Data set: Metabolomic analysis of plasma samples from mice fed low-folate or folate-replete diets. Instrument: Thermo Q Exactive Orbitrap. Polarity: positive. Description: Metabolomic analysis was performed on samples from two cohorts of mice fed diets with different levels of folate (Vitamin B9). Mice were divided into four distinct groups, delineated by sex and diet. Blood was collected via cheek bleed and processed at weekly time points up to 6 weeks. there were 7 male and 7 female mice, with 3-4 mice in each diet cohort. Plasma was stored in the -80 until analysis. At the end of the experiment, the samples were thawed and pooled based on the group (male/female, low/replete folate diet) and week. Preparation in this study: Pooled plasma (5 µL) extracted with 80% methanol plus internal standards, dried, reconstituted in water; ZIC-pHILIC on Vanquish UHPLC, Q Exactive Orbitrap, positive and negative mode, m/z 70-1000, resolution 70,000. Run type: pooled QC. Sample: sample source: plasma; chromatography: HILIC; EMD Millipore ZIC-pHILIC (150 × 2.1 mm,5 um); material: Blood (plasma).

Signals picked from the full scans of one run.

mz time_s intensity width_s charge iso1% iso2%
242.963 1104 2.3e5 10 - - -
462.820 1104 2.2e5 16 - - -
502.813 1104 1.4e5 15 - - -
568.784 1104 1.3e5 15 - - -
138.919 1104 1.2e5 23 - - -
152.972 1104 8.9e4 17 - - -
111.979 1104 5.9e4 7 - - -
282.955 1104 5.3e4 6 - - -
273.910 1104 5.2e4 18 - - -
356.856 1106 4.1e5 18 - - -
184.920 1106 2.2e5 39 - - -
259.130 1106 8.9e4 16 - - -
674.747 1106 8.7e4 12 - - -
248.170 1106 7.8e4 114 - - -
266.152 1106 7.6e4 33 - - -
608.777 1106 7.3e4 13 - - -
251.048 1106 6.6e4 52 - - -
420.332 1106 6.3e4 36 - - -
624.750 1106 5.2e4 5 - - -
412.822 1108 2.3e5 26 - - -
212.085 1108 2.3e5 24 - - -
218.103 1108 2.2e5 21 - - -
224.912 1108 1.3e5 24 - - -
584.759 1108 1.1e5 12 - - -
212.179 1108 7.3e4 15 - - -
250.037 1108 7.3e4 44 - - -
690.721 1108 7.1e4 9 - - -
250.064 1108 6.6e4 11 - - -
298.929 1108 5.1e4 10 - - -
478.794 1109 2.1e5 18 - - -
518.787 1109 1.1e5 17 - - -
332.162 1109 1.0e5 30 - - -
374.828 1109 7.2e4 22 - - -
358.854 1109 7.1e4 12 - - -
434.830 1109 5.5e4 11 - - -
421.173 1110 3.7e5 44 - - -
372.830 1110 3.3e5 24 - - -
78.956 1110 2.8e5 24 - - -
428.796 1110 1.8e5 23 - - -
494.768 1110 1.6e5 22 - - -
